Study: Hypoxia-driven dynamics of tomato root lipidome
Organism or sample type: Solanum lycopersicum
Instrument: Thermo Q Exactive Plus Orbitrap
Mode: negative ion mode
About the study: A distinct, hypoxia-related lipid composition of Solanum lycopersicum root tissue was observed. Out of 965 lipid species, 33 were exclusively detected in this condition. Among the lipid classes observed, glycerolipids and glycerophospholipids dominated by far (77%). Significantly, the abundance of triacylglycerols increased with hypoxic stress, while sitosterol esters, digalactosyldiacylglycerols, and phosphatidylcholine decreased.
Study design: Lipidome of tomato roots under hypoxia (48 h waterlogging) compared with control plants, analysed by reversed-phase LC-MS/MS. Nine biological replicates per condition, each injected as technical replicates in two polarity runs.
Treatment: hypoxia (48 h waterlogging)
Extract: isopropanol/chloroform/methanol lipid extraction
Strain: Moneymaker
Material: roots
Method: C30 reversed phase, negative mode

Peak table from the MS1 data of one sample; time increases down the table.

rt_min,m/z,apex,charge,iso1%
9.82,231.9313,1.4e5,-,-
9.82,148.9177,7.8e4,-,-
9.82,158.9811,5.8e4,-,-
9.84,112.9800,1.3e5,-,-
9.85,113.0243,6.4e4,-,-
9.86,810.5292,1.2e5,1,45
9.86,103.0386,1.0e5,-,-
9.86,796.5136,7.1e4,1,56
9.86,158.9679,5.9e4,-,-
9.88,113.0227,1.6e5,-,-
9.89,149.9357,3.8e5,-,-
9.89,114.9327,1.9e5,-,-
9.89,112.9801,1.5e5,-,-
9.89,789.5160,1.2e5,1,54
9.89,401.3272,7.7e4,1,28
9.89,469.3144,6.3e4,-,-
9.89,158.9677,6.3e4,-,-
9.89,101.9227,6.2e4,-,-
9.90,158.9896,9.2e4,-,-
9.91,147.9200,8.2e4,-,-
9.92,113.0233,1.8e5,-,-
9.92,112.9461,1.3e5,-,-
9.92,101.9400,8.8e4,-,-
9.93,113.9248,4.1e5,-,-
9.93,117.9177,2.5e5,-,-
9.93,100.9245,2.4e5,-,-
9.93,131.9144,1.9e5,-,-
9.93,199.8504,1.1e5,-,-
9.93,691.4342,8.3e4,1,49
9.93,342.8550,6.9e4,-,-
9.93,210.9158,6.8e4,-,-
9.93,843.5028,5.7e4,1,69
9.93,158.9812,5.7e4,-,-
9.93,115.9236,5.7e4,-,-
9.94,303.8985,1.5e5,-,-
9.94,130.9277,1.5e5,-,-
9.94,190.9203,8.2e4,-,-
9.95,113.9875,4.3e5,-,-
9.95,772.5137,2.7e5,1,49
9.95,784.5133,8.3e4,1,41
9.96,145.9255,1.1e5,-,-
9.98,146.9265,9.0e4,-,-
10.00,113.0226,1.5e5,-,-
10.00,742.5477,5.9e4,1,44
10.01,729.4715,1.1e5,1,51
10.01,805.4869,8.1e4,1,52
10.03,146.9206,1.7e5,-,-
10.04,115.9236,5.7e4,-,-
10.05,133.9223,3.5e5,-,-
10.05,118.9351,7.4e4,-,-
10.06,145.0495,1.8e5,-,-
10.06,112.9450,1.5e5,-,-
10.06,160.9344,7.0e4,-,-
10.07,149.9357,3.6e5,-,-
10.07,117.9177,2.7e5,-,-
10.07,112.9802,1.5e5,-,-
10.10,142.9278,3.8e5,-,-
10.10,101.9323,2.7e5,-,-
10.10,114.9327,2.3e5,-,-
10.10,213.9101,1.3e5,-,-
10.10,114.9885,1.0e5,-,-
10.10,257.9084,9.2e4,-,-
10.11,824.5450,1.2e5,1,52
10.11,618.4774,1.0e5,-,-
10.14,682.4456,2.4e5,1,38
10.14,112.9802,1.5e5,-,-
10.14,778.5030,9.9e4,1,52
10.14,113.9249,4.0e5,-,-
10.14,133.9223,3.3e5,-,-
10.14,118.9228,3.2e5,-,-
10.14,920.5955,2.6e5,1,45
10.14,158.9897,9.8e4,-,-
10.14,101.9400,8.8e4,-,-
10.14,180.9724,5.5e4,-,-
10.15,156.9800,4.5e5,-,-
10.17,722.4770,1.4e5,1,49
10.17,115.9150,6.1e4,-,-
10.17,158.9679,6.1e4,-,-
10.19,112.9805,1.3e5,-,-
10.21,113.0236,1.7e5,-,-
10.22,156.9800,4.7e5,-,-
10.22,567.3903,1.3e5,1,36
10.22,752.5238,1.1e5,1,42
10.22,158.9811,5.7e4,-,-
10.22,115.9602,5.6e4,-,-
10.23,113.9875,4.9e5,-,-
10.23,159.9778,2.8e5,-,-
10.23,100.9245,2.0e5,-,-
10.23,523.3640,1.5e5,1,28
10.23,112.9883,1.4e5,-,-
10.23,591.3516,7.0e4,1,29
10.25,158.9815,5.7e4,-,-
10.27,133.9223,3.3e5,-,-
10.27,793.5113,2.5e5,1,46
10.27,112.9803,1.6e5,-,-
10.27,957.5794,1.4e5,1,51
10.27,717.4715,1.3e5,1,44
10.27,118.9255,1.1e5,-,-
10.27,160.9782,1.0e5,-,-
10.27,456.2186,6.2e4,-,-
10.28,652.4563,2.3e5,1,36
10.28,841.5135,1.5e5,1,56
10.28,112.9458,1.4e5,-,-
10.28,112.9874,1.2e5,-,-
10.28,564.4036,7.2e4,1,33
10.28,696.4611,6.2e4,-,-
10.31,113.0228,2.0e5,-,-
10.31,684.4612,1.6e5,1,37
10.31,744.5271,1.4e5,1,52
10.33,776.5534,1.6e5,1,48
10.33,594.4352,1.3e5,1,46
10.33,248.9603,1.0e5,-,-
10.34,526.4476,1.1e5,1,49
10.34,819.5015,9.5e4,1,50
10.36,113.0238,6.7e4,-,-
10.38,146.9224,1.1e5,-,-
10.38,794.4972,7.3e4,1,59
10.42,103.0386,1.0e5,-,-
10.43,817.5042,7.6e4,1,31
10.44,889.5203,5.8e4,-,-
10.46,933.5047,6.2e4,1,67
10.46,887.5139,3.7e5,1,58
10.46,116.9195,3.3e5,-,-
10.46,145.0494,1.7e5,-,-
10.46,741.4715,1.4e5,1,47
10.47,710.4768,8.8e4,-,-
10.48,841.5133,1.6e5,1,53
10.50,100.9322,4.3e5,-,-
10.59,836.5162,7.1e4,1,59
10.62,822.5371,8.9e4,1,25
10.63,877.2155,3.6e5,1,87
10.63,933.5039,1.9e5,1,67
10.63,231.9313,1.4e5,-,-
10.64,239.0592,7.2e4,-,-
10.65,113.9875,2.5e5,-,-
10.65,113.0226,9.0e4,-,-
10.69,789.5147,6.6e4,1,58
10.69,739.4566,5.9e4,1,41
10.71,113.9248,2.4e5,-,-
10.71,226.9780,1.6e5,1,6
10.71,117.9177,1.4e5,-,-
10.71,798.5291,1.3e5,1,51
10.71,145.9300,1.2e5,-,-
10.71,130.9277,1.1e5,-,-
10.71,200.8581,6.5e4,-,-
10.72,212.9103,3.4e5,-,-
10.75,113.0231,1.2e5,-,-
10.75,112.9803,9.1e4,-,-
10.76,782.4982,6.7e4,1,51
10.78,756.4822,2.0e5,1,51
10.79,117.9177,1.3e5,-,-
10.80,133.9223,1.8e5,-,-
10.80,136.8904,7.4e4,-,-
10.81,765.5153,7.0e4,1,61
10.82,114.9327,1.1e5,-,-
10.82,113.0235,1.1e5,-,-
10.82,885.4218,6.6e4,-,-
10.83,600.4669,8.1e4,1,42
10.85,740.5266,1.2e5,1,51
10.85,112.9446,8.3e4,-,-
10.86,819.5018,1.9e5,1,41
10.86,813.5478,8.0e4,-,-
10.87,145.0494,1.9e5,-,-
10.87,131.0337,1.4e5,-,-
10.87,279.0722,1.1e5,1,9
10.91,791.5314,1.1e5,1,49
10.91,113.0229,1.0e5,-,-
10.92,812.5453,1.4e5,-,-
10.92,112.9802,7.3e4,-,-
10.92,369.3374,3.3e5,1,27
10.96,698.4770,3.3e5,1,42
10.96,113.0229,9.0e4,-,-
11.05,793.5107,7.0e4,1,50
11.06,774.5294,2.5e5,-,-
11.07,769.5028,3.3e5,1,51
11.07,731.4873,1.5e5,-,-
11.10,843.4119,8.7e4,1,55
11.10,145.0495,1.8e5,-,-
11.10,829.5118,8.0e4,1,52
11.12,149.9357,3.5e5,-,-
11.13,740.4878,2.2e5,1,46
11.13,158.9681,6.6e4,-,-
11.14,487.3793,1.7e5,1,37
11.14,839.5638,1.6e5,-,-
11.16,112.9462,6.7e4,-,-
11.16,113.0231,1.0e5,-,-
11.16,840.5668,5.6e4,-,-
11.17,838.5606,3.1e5,-,-
11.17,112.9803,8.3e4,-,-
11.19,118.9351,6.0e4,-,-
11.20,113.9248,3.2e5,-,-
11.20,160.9728,3.2e5,-,-
11.20,780.5185,1.1e5,1,56
11.23,871.5305,7.6e4,-,-
11.23,874.5248,4.2e5,1,29
11.23,858.4677,1.1e5,1,56
11.24,748.5141,2.3e5,1,49
11.25,870.5255,1.1e5,-,-
11.27,158.9814,6.8e4,-,-
11.28,158.9680,6.9e4,-,-
